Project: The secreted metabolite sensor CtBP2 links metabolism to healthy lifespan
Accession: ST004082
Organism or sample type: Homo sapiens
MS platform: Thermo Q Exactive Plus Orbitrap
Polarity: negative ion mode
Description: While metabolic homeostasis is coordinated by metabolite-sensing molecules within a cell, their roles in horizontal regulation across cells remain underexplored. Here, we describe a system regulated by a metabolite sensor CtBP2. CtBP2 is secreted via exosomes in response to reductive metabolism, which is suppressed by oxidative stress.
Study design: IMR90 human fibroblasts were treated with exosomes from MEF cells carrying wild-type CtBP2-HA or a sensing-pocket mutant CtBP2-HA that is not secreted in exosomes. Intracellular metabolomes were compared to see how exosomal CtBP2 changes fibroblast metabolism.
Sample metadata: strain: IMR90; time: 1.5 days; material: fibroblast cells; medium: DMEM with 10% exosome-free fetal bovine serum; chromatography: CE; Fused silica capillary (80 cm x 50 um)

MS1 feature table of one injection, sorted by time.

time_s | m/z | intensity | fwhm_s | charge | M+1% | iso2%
284 | 76.970 | 1.7e4 | 6 | - | - | -
285 | 255.233 | 2.5e4 | 92 | - | - | -
285 | 598.282 | 5.2e3 | 3 | - | - | -
285 | 216.928 | 1.3e4 | 17 | - | - | -
286 | 108.996 | 3.7e4 | 4 | - | - | -
286 | 75.562 | 1.9e4 | 3 | - | - | -
286 | 283.264 | 1.8e4 | 25 | 1 | 21 | -
286 | 98.974 | 6.8e3 | 20 | - | - | -
287 | 163.061 | 1.8e5 | 4 | - | - | -
287 | 85.029 | 5.0e3 | 2 | - | - | -
288 | 241.099 | 9.3e4 | 2 | - | - | -
289 | 71.013 | 2.9e4 | 3 | - | - | -
289 | 90.789 | 2.6e4 | 3 | - | - | -
289 | 71.908 | 1.4e4 | 4 | - | - | -
289 | 85.029 | 2.9e4 | 2 | - | - | -
289 | 131.034 | 8.9e3 | 3 | - | - | -
290 | 312.166 | 2.4e5 | 2 | - | - | -
290 | 114.056 | 2.2e5 | 2 | - | - | -
290 | 270.119 | 2.1e5 | 3 | - | - | -
290 | 181.078 | 1.9e5 | 3 | - | - | -
290 | 181.065 | 1.7e5 | 4 | - | - | -
290 | 312.141 | 1.7e5 | 3 | - | - | -
290 | 181.062 | 1.1e5 | 4 | - | - | -
290 | 181.061 | 7.8e4 | 2 | - | - | -
290 | 181.064 | 5.4e4 | 4 | - | - | -
290 | 179.056 | 3.4e5 | 2 | - | - | -
290 | 341.109 | 3.2e5 | 2 | - | - | -
290 | 239.077 | 3.0e5 | 2 | - | - | -
290 | 345.140 | 2.8e5 | 2 | - | - | -
290 | 269.088 | 2.6e5 | 2 | - | - | -
290 | 223.082 | 2.5e5 | 2 | - | - | -
290 | 339.093 | 2.5e5 | 2 | - | - | -
290 | 325.114 | 2.4e5 | 2 | - | - | -
290 | 253.056 | 2.3e5 | 2 | - | - | -
290 | 345.104 | 1.9e5 | 2 | - | - | -
290 | 329.109 | 1.9e5 | 2 | - | - | -
290 | 113.024 | 1.8e5 | 2 | - | - | -
290 | 355.088 | 1.7e5 | 2 | - | - | -
290 | 377.130 | 1.6e5 | 2 | - | - | -
290 | 181.077 | 1.6e5 | 4 | - | - | -
